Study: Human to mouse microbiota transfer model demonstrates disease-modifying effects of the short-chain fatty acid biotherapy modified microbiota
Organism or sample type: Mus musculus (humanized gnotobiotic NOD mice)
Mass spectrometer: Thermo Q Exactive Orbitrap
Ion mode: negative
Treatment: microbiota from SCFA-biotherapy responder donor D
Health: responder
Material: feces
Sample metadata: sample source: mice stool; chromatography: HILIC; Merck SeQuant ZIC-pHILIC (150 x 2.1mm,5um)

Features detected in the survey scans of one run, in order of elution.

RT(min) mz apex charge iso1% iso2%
9.95 399.1881 5.1e5 - - -
9.95 198.0406 4.2e5 - - -
9.95 171.0298 3.6e5 - - -
9.95 321.1088 3.1e5 - - -
9.96 285.1091 9.5e5 - - -
9.96 249.0072 5.0e5 - - -
9.96 530.1283 4.9e5 - - -
9.96 514.3255 4.5e5 - - -
9.96 153.0191 3.9e5 - - -
9.98 275.1014 1.0e6 - - -
9.98 284.0538 5.2e5 - - -
9.98 156.0777 3.3e5 - - -
9.98 328.0754 3.0e5 - - -
10.00 122.0659 1.1e6 - - -
10.00 225.0516 4.9e5 - - -
10.00 268.9971 3.6e5 - - -
10.01 179.0347 1.5e6 - - -
10.01 167.0348 1.2e6 - - -
10.01 173.0817 1.2e6 - - -
10.01 284.0783 6.4e5 - - -
10.03 245.0775 1.5e6 - - -
10.03 206.9763 1.2e6 - - -
10.03 431.1185 9.2e5 - - -
10.03 207.0296 8.2e5 - - -
10.03 223.0820 7.8e5 - - -
10.03 209.9958 5.3e5 - - -
10.03 231.1349 3.5e5 - - -
10.03 448.1510 3.1e5 - - -
10.03 239.1034 3.1e5 - - -
10.04 174.0406 9.5e5 - - -
10.04 204.9810 8.3e5 - - -
10.04 241.0721 7.9e5 - - -
10.04 268.9711 6.8e5 - - -
10.04 358.1729 4.4e5 - - -
10.04 370.1135 3.1e5 - - -
10.06 198.0771 1.1e6 - - -
10.06 275.0773 7.3e5 - - -
10.06 357.2504 5.8e5 - - -
10.06 222.0993 3.3e5 - - -
10.07 201.1131 1.3e6 - - -
10.07 265.1191 7.9e5 - - -
10.07 202.0876 5.5e5 - - -
10.07 395.0973 4.4e5 - - -
10.07 835.8689 3.1e5 - - -
10.07 357.0866 3.0e5 - - -
10.09 207.0130 9.0e5 - - -
10.09 331.1025 5.6e5 - - -
10.09 135.0661 4.3e5 - - -
10.09 279.0964 3.3e5 - - -
10.09 330.1186 3.1e5 - - -
10.10 216.0875 1.9e6 - - -
10.10 410.0758 9.8e5 - - -
10.10 323.0773 8.5e5 - - -
10.10 149.0716 6.4e5 - - -
10.10 333.0805 5.3e5 - - -
10.10 299.1501 3.4e5 - - -
10.12 244.0824 2.2e6 - - -
10.12 198.0879 4.8e5 - - -
10.12 283.1182 3.9e5 - - -
10.12 257.1143 3.5e5 - - -
10.12 539.3228 2.9e5 - - -
10.13 327.1317 1.5e6 1 19 -
10.13 301.0561 4.0e5 - - -
10.13 280.0831 3.0e5 - - -
10.15 336.1086 8.8e5 - - -
10.15 351.1194 4.6e5 - - -
10.15 299.1234 3.3e5 - - -
10.15 294.0978 3.0e5 - - -
10.15 225.0875 3.0e5 - - -
10.16 332.0773 2.8e6 - - -
10.16 158.0457 9.0e5 - - -
10.16 196.9926 6.8e5 - - -
10.16 263.0774 5.9e5 - - -
10.16 252.0871 4.6e5 - - -
10.16 136.0285 3.8e5 - - -
10.18 384.0765 4.6e5 - - -
10.18 225.0765 4.0e5 - - -
10.18 388.1195 3.5e5 - - -
10.18 224.0923 3.4e5 - - -
10.19 539.1381 7.2e5 - - -
10.19 219.0133 4.9e5 - - -
10.19 465.1504 4.2e5 - - -
10.19 339.1183 3.3e5 - - -
10.19 365.1531 3.1e5 - - -
10.21 305.1169 5.5e5 - - -
10.21 273.0380 4.9e5 - - -
10.21 326.1240 4.3e5 - - -
10.22 181.0504 1.9e6 - - -
10.22 197.0059 7.6e5 - - -
10.22 141.0192 6.1e5 - - -
10.22 412.1867 5.4e5 - - -
10.24 136.0344 1.1e6 - - -
10.24 292.1041 8.4e5 - - -
10.24 663.3627 4.2e5 - - -
10.24 303.1197 2.9e5 - - -
10.25 228.0987 1.8e6 - - -
10.25 202.0354 1.6e6 - - -
10.25 220.0725 1.3e6 - - -
10.25 110.0358 1.1e6 - - -
10.25 273.1817 5.6e5 - - -
10.25 360.0919 5.5e5 - - -
10.25 270.0728 4.2e5 - - -
10.25 237.0405 3.1e5 - - -
10.25 416.0858 2.9e5 - - -
10.27 282.1210 1.4e6 - - -
10.27 363.1079 6.4e5 - - -
10.27 248.0654 5.6e5 - - -
10.27 303.1567 3.5e5 - - -
10.27 256.1298 3.4e5 - - -
10.28 292.0821 6.1e5 - - -
10.28 115.0581 5.7e5 - - -
10.28 438.1607 5.2e5 - - -
10.28 293.0875 4.2e5 - - -
10.28 373.1130 4.0e5 - - -
10.28 314.0872 3.9e5 - - -
10.30 249.0614 1.9e6 - - -
10.30 173.0105 5.6e5 - - -
10.30 355.1983 5.0e5 - - -
10.30 381.1296 4.3e5 - - -
10.30 112.0515 4.2e5 - - -
10.30 196.0724 3.9e5 - - -
10.30 433.1123 3.6e5 - - -
10.31 91.0398 3.0e6 - - -
10.31 176.0465 9.9e5 - - -
10.31 107.0501 5.7e5 - - -
10.31 413.1660 5.7e5 - - -
10.31 149.0817 5.1e5 - - -
10.31 261.0446 4.2e5 - - -
10.31 301.1047 3.7e5 - - -
10.31 358.1131 3.1e5 - - -
10.33 307.0852 9.0e5 - - -
10.33 147.0662 7.6e5 - - -
10.33 211.0072 6.4e5 - - -
10.33 267.0178 4.9e5 - - -
10.33 265.0929 4.6e5 - - -
10.33 289.1653 4.6e5 - - -
10.33 155.0824 4.3e5 - - -
10.33 260.0862 3.9e5 - - -
10.33 465.1736 3.2e5 - - -
10.34 202.0352 2.0e6 - - -
10.34 284.0435 1.0e6 - - -
10.34 204.0511 8.9e5 - - -
10.34 281.1141 8.4e5 - - -
10.34 570.1340 8.1e5 - - -
10.34 213.0077 6.0e5 - - -
10.34 307.1297 5.5e5 - - -
10.34 384.1141 4.8e5 - - -
10.34 159.0661 4.8e5 - - -
10.34 283.1179 3.7e5 - - -
10.34 156.9430 3.1e5 - - -
10.36 246.0874 7.4e5 - - -
10.36 116.0352 5.3e5 - - -
10.36 253.1307 5.1e5 - - -
10.36 87.0081 4.1e5 - - -
10.36 237.0617 3.9e5 - - -
10.36 211.9998 3.9e5 - - -
10.36 267.0982 3.9e5 - - -
10.36 263.0897 3.6e5 - - -
10.37 272.0771 2.1e6 - - -
10.37 317.1355 2.0e6 1 23 -
10.37 181.0366 1.8e6 - - -
10.37 174.0031 5.1e5 - - -
10.37 397.1602 3.8e5 - - -
10.37 169.0502 3.1e5 - - -
10.37 326.0872 2.9e5 - - -
10.39 224.9842 8.5e5 - - -
10.39 217.0826 6.5e5 - - -
10.39 404.1661 5.9e5 - - -
10.39 321.1088 4.4e5 - - -
10.39 480.1707 4.0e5 - - -
10.39 473.1772 3.5e5 - - -
10.40 297.1088 1.4e6 - - -
10.40 417.1507 4.6e5 - - -
10.40 232.1139 4.0e5 - - -
10.40 144.0790 3.7e5 - - -
10.42 399.1507 5.2e5 - - -
10.42 144.0664 3.1e5 - - -
10.42 223.0615 2.9e5 - - -
10.42 375.0875 2.9e5 - - -
10.43 363.1410 1.3e6 - - -
10.43 246.9891 1.0e6 - - -
10.43 320.0779 6.7e5 - - -
10.43 170.0459 6.4e5 - - -
10.43 306.0978 4.6e5 - - -
10.43 677.3417 4.2e5 - - -
10.43 445.1906 4.0e5 - - -
10.43 215.0666 3.8e5 - - -
10.43 380.0930 3.8e5 - - -
10.43 393.1506 3.4e5 - - -
10.43 508.1661 3.1e5 - - -
10.43 232.0539 3.0e5 - - -
10.45 385.0924 2.2e6 - - -
10.45 202.0356 1.8e6 - - -
10.45 158.0640 5.5e5 - - -
10.45 401.1073 3.9e5 - - -
10.45 210.0884 3.0e5 - - -
10.47 192.0876 1.1e6 - - -
10.47 230.0666 8.6e5 - - -
10.47 450.0680 5.5e5 - - -
10.47 151.0611 4.0e5 - - -
